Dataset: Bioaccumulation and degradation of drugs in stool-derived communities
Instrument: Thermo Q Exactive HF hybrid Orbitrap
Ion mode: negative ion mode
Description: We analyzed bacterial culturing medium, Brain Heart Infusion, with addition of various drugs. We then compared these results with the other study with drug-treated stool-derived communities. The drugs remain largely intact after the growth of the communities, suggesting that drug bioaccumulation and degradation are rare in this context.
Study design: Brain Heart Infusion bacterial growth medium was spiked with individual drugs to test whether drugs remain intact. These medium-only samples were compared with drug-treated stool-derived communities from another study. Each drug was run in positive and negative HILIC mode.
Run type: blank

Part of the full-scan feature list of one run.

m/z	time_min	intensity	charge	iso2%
202.993	0.69	2.5e4	-	-
216.877	0.70	2.6e5	-	-
140.985	0.70	1.6e5	-	-
224.909	0.70	1.2e5	-	-
168.886	0.70	1.1e5	-	-
338.859	0.70	4.7e4	-	-
240.855	0.70	4.4e4	-	-
138.906	0.70	3.9e4	-	-
100.953	0.70	3.9e4	-	-
92.025	0.70	3.8e4	-	-
243.006	0.70	3.8e4	-	-
482.790	0.70	3.4e4	-	-
201.124	0.70	3.2e4	-	-
113.925	0.70	2.7e4	-	-
363.008	0.70	2.6e4	-	-
194.093	0.70	2.2e5	-	-
197.889	0.70	1.7e5	-	-
189.040	0.70	1.6e5	-	-
163.928	0.70	1.1e5	-	-
239.903	0.70	9.4e4	-	-
238.858	0.70	8.0e4	-	-
339.021	0.70	8.0e4	-	-
278.068	0.70	6.4e4	-	-
339.838	0.70	6.4e4	-	-
262.002	0.70	4.8e4	-	-
388.841	0.70	4.8e4	-	-
129.975	0.70	4.7e4	-	-
153.899	0.70	4.6e4	-	-
193.041	0.70	4.3e4	-	-
106.040	0.70	4.3e4	-	-
79.956	0.70	4.2e4	-	-
380.024	0.70	3.8e4	-	-
240.925	0.70	3.6e4	-	-
199.097	0.70	3.3e4	-	-
103.003	0.70	3.1e4	-	-
111.008	0.71	1.8e5	-	-
248.887	0.71	5.2e4	-	-
295.021	0.71	4.5e4	-	-
166.996	0.71	3.9e4	-	-
158.846	0.71	2.5e4	-	-
